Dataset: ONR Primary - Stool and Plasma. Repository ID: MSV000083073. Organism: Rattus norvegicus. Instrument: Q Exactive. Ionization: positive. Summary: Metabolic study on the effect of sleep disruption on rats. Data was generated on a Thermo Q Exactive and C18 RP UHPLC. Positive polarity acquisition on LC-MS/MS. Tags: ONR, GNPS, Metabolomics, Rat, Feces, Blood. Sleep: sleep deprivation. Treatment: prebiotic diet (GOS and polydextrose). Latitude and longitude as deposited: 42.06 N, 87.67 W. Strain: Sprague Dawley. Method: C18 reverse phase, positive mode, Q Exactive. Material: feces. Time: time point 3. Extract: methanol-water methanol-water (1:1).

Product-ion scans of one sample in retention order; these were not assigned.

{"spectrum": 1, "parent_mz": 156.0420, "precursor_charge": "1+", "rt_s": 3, "peaks": {"58.946": 16, "72.938": 400, "73.938": 27, "74.097": 162, "90.948": 236, "108.958": 58, "113.964": 568, "114.965": 42, "115.964": 78, "130.063": 105, "131.974": 454, "132.977": 26, "133.974": 24, "156.042": 999}}

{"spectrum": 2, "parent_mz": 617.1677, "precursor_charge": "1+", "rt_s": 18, "peaks": {"85.029": 116, "98.976": 91, "158.996": 168, "161.013": 107, "170.997": 72, "173.012": 122, "177.007": 85, "182.996": 77, "185.013": 200, "191.023": 92, "194.996": 76, "201.007": 166, "203.023": 119, "231.018": 69, "291.039": 135, "293.055": 648, "295.090": 85, "309.049": 174, "311.065": 999, "383.086": 148, "455.108": 153, "617.167": 863}}

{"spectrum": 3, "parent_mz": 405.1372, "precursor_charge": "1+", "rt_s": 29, "peaks": {"70.066": 104, "72.081": 69, "84.081": 131, "86.097": 144, "99.045": 63, "120.081": 59, "128.980": 52, "129.102": 158, "138.055": 101, "252.131": 67, "264.098": 61, "316.293": 62, "405.136": 999}}

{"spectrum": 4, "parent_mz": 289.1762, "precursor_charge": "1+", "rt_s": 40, "peaks": {"81.034": 74, "86.097": 278, "101.060": 218, "111.045": 70, "129.102": 87, "131.081": 135, "132.102": 89, "159.076": 95, "175.118": 158, "185.163": 88, "289.176": 999}}

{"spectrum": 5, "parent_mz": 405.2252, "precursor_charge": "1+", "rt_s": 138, "peaks": {"57.282": 41, "59.671": 52, "62.342": 55, "72.082": 118, "86.097": 80, "115.334": 54, "274.456": 68, "405.225": 999}}

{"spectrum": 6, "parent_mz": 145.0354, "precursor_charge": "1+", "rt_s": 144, "peaks": {"84.960": 108, "97.008": 69, "102.970": 30, "104.009": 21, "117.070": 20, "121.966": 34, "122.019": 999, "128.049": 20, "145.035": 36}}

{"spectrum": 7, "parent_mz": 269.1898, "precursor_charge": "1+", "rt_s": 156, "peaks": {"71.024": 48, "80.041": 45, "81.071": 63, "86.097": 68, "93.070": 62, "94.954": 45, "95.086": 62, "100.077": 48, "105.070": 74, "107.086": 97, "109.101": 53, "131.085": 62, "143.086": 56, "145.101": 62, "157.101": 61, "159.080": 47, "159.116": 59, "181.101": 51, "195.116": 51, "211.036": 57, "251.180": 140, "269.190": 999}}

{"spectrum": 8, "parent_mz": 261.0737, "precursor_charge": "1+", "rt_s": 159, "peaks": {"57.911": 53, "83.902": 62, "84.081": 90, "86.097": 139, "120.081": 145, "129.102": 74, "206.199": 67, "261.073": 999}}

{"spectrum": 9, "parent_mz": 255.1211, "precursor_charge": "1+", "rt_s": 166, "peaks": {"67.055": 66, "84.081": 82, "159.117": 87, "237.109": 453, "255.121": 999}}

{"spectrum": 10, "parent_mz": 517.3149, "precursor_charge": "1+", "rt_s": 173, "peaks": {"86.097": 135, "103.039": 181, "129.103": 73, "200.065": 67, "517.319": 999}}

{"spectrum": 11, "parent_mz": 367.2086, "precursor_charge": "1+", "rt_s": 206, "peaks": {"56.990": 41, "84.082": 60, "90.122": 42, "107.086": 65, "109.101": 58, "147.117": 57, "222.219": 48, "235.292": 53, "285.183": 64, "295.203": 60, "367.208": 999}}

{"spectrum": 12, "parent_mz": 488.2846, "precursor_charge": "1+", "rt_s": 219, "peaks": {"110.072": 88, "178.097": 250, "180.102": 27, "184.108": 73, "196.108": 999, "197.111": 48, "488.289": 201}}

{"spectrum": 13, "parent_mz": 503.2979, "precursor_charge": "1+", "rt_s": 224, "peaks": {"69.980": 33, "86.097": 72, "96.904": 35, "234.050": 49, "292.038": 44, "293.204": 44, "445.263": 53, "485.284": 40, "503.293": 999}}

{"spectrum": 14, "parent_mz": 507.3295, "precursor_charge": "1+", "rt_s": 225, "peaks": {"50.010": 49, "70.992": 49, "72.081": 70, "75.053": 52, "107.085": 68, "118.893": 55, "180.102": 113, "305.963": 67, "381.735": 65, "468.772": 65, "507.328": 999}}

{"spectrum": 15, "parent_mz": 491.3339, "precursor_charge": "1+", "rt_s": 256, "peaks": {"81.070": 91, "95.086": 129, "97.980": 65, "105.070": 70, "107.086": 89, "107.891": 80, "109.101": 122, "135.117": 97, "149.097": 78, "155.919": 64, "173.079": 82, "184.900": 96, "188.795": 68, "239.874": 68, "299.110": 71, "326.142": 72, "491.336": 999}}

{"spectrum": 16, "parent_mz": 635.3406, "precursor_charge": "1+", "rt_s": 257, "peaks": {"140.068": 110, "148.073": 167, "202.084": 330, "203.088": 27, "204.063": 135, "206.079": 177, "246.878": 20, "287.823": 20, "327.168": 124, "331.162": 999, "332.166": 71, "635.338": 27}}

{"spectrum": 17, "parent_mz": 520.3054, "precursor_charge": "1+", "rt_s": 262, "peaks": {"57.888": 37, "123.081": 47, "147.148": 58, "329.650": 48, "456.309": 278, "520.307": 999}}

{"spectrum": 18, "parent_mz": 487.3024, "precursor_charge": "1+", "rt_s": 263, "peaks": {"81.070": 39, "93.070": 41, "95.086": 44, "104.069": 32, "107.085": 50, "109.102": 54, "121.101": 42, "133.101": 48, "134.904": 36, "145.102": 42, "162.944": 36, "169.934": 32, "173.131": 45, "180.101": 51, "202.233": 34, "288.141": 35, "447.241": 65, "451.277": 46, "465.249": 51, "469.285": 67, "475.577": 38, "487.300": 999}}

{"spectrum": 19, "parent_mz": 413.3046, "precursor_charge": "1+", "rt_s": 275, "peaks": {"69.071": 176, "81.071": 449, "93.070": 230, "95.086": 252, "105.070": 233, "107.086": 329, "109.101": 330, "119.085": 241, "121.101": 285, "133.101": 221, "135.117": 210, "145.101": 231, "147.117": 390, "159.117": 319, "161.132": 305, "165.128": 268, "173.132": 196, "201.164": 233, "213.164": 211, "215.180": 173, "395.294": 410, "413.309": 999}}

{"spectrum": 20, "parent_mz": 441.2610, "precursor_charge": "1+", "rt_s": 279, "peaks": {"69.071": 83, "81.070": 89, "83.086": 61, "93.070": 56, "95.086": 92, "107.086": 84, "109.102": 100, "119.086": 54, "121.101": 79, "135.117": 64, "145.101": 53, "147.117": 64, "149.095": 70, "157.101": 52, "159.117": 61, "171.117": 51, "197.132": 72, "211.148": 64, "223.147": 47, "267.175": 54, "423.245": 90, "441.256": 999}}

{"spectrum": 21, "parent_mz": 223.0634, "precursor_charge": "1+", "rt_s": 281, "peaks": {"56.965": 299, "58.066": 143, "95.086": 177, "109.945": 118, "129.951": 135, "162.091": 195, "175.030": 149, "214.111": 294, "223.063": 999}}

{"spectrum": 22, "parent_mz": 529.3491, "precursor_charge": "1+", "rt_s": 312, "peaks": {"140.069": 50, "225.755": 44, "345.241": 61, "361.234": 55, "511.334": 166, "529.356": 999}}

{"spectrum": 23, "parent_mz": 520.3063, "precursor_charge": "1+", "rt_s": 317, "peaks": {"64.023": 24, "84.970": 21, "501.350": 95, "520.305": 999}}

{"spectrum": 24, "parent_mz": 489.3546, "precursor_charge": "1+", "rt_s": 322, "peaks": {"63.068": 36, "81.071": 41, "95.086": 54, "109.102": 51, "123.117": 50, "132.102": 46, "149.096": 42, "173.133": 48, "450.223": 40, "489.360": 999}}

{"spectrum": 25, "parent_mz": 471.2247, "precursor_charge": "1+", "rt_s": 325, "peaks": {"80.948": 553, "81.071": 30, "83.086": 20, "107.086": 27, "109.101": 33, "133.101": 22, "145.101": 28, "161.134": 26, "173.133": 32, "369.389": 22, "413.266": 64, "429.231": 25, "435.248": 999, "436.257": 115, "447.242": 91, "448.243": 61, "453.292": 25, "465.254": 100, "466.256": 52}}

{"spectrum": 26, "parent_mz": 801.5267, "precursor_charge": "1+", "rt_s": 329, "peaks": {"108.031": 21, "248.765": 20, "300.855": 21, "411.250": 999, "412.254": 300, "413.266": 984, "414.270": 126}}

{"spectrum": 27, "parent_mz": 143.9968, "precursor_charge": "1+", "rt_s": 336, "peaks": {"56.966": 96, "60.959": 24, "62.930": 52, "70.013": 31, "79.018": 469, "81.014": 21, "84.960": 999, "88.024": 402, "97.008": 65, "97.029": 38, "102.971": 195, "103.956": 36, "105.070": 29, "116.002": 26, "120.024": 31, "120.965": 29, "120.981": 110, "121.966": 255, "122.019": 838, "128.062": 28, "134.012": 80, "140.030": 47}}

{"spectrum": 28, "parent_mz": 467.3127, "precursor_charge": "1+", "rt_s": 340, "peaks": {"76.069": 45, "104.107": 128, "123.991": 47, "184.073": 114, "188.049": 43, "223.820": 58, "421.306": 56, "467.314": 999}}

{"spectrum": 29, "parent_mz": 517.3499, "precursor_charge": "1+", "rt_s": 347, "peaks": {"59.940": 24, "102.897": 29, "329.208": 57, "499.342": 57, "517.344": 999}}

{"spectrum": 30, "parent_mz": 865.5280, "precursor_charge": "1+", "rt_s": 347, "peaks": {"80.948": 999, "82.941": 22, "82.945": 138, "133.064": 27, "170.179": 27, "374.455": 26, "413.259": 31, "435.249": 52, "437.265": 162, "473.174": 42, "473.239": 360, "474.244": 44}}

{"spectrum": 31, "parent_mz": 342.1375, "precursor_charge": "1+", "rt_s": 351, "peaks": {"69.071": 44, "117.837": 50, "171.033": 83, "189.044": 262, "201.043": 119, "201.762": 52, "207.054": 130, "301.110": 136, "319.122": 999, "320.125": 126, "337.133": 375, "342.137": 69}}

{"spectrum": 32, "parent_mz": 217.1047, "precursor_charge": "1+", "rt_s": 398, "peaks": {"80.948": 133, "81.070": 70, "81.091": 60, "90.977": 93, "109.102": 108, "121.101": 91, "133.101": 84, "135.116": 102, "157.026": 112, "161.132": 133, "217.104": 999}}

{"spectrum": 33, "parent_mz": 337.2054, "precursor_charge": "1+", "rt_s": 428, "peaks": {"77.046": 95, "86.896": 105, "109.101": 127, "327.946": 144, "337.203": 999}}

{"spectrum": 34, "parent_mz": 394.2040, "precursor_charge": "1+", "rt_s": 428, "peaks": {"202.164": 45, "300.687": 42, "351.160": 113, "353.176": 202, "369.174": 78, "371.188": 999, "372.193": 93, "391.064": 54}}

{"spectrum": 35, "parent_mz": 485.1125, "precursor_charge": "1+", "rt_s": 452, "peaks": {"51.795": 48, "56.133": 42, "60.156": 43, "62.354": 42, "66.803": 46, "86.749": 54, "106.870": 49, "107.462": 61, "117.702": 56, "485.113": 999}}

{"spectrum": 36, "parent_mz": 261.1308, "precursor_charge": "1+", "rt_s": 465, "peaks": {"56.993": 48, "65.895": 53, "112.962": 57, "119.086": 59, "120.103": 57, "147.117": 65, "169.194": 66, "243.211": 107, "261.131": 999}}

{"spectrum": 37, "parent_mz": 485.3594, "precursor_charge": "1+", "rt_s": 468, "peaks": {"77.027": 36, "158.082": 45, "165.088": 40, "199.789": 52, "243.135": 37, "321.277": 118, "349.210": 98, "434.003": 43, "485.359": 999}}

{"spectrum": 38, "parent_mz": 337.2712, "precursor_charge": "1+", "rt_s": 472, "peaks": {"64.978": 48, "158.197": 38, "189.006": 151, "203.021": 70, "335.149": 50, "337.272": 999}}

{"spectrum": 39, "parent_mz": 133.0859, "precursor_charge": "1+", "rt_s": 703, "peaks": {"64.928": 408, "66.921": 67, "89.003": 501, "89.060": 999, "90.001": 79, "97.010": 108, "98.008": 599, "99.007": 162, "107.013": 106, "117.960": 229, "123.964": 245}}

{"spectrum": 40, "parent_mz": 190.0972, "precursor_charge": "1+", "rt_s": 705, "peaks": {"107.061": 356, "148.087": 471, "149.024": 135, "149.071": 119, "149.082": 81, "162.055": 103, "172.069": 68, "172.087": 286, "190.095": 999}}

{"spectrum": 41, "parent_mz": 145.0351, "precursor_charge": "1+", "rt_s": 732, "peaks": {"62.930": 24, "84.960": 143, "97.008": 80, "102.971": 36, "121.966": 160, "122.019": 999, "145.035": 43}}

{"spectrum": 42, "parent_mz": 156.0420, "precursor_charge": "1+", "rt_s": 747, "peaks": {"72.938": 675, "73.938": 30, "74.097": 126, "74.938": 20, "90.948": 292, "108.959": 75, "113.964": 999, "114.967": 92, "115.964": 75, "126.956": 31, "130.063": 86, "131.974": 608, "132.959": 29, "132.976": 46, "133.975": 35, "141.959": 21, "156.042": 843}}
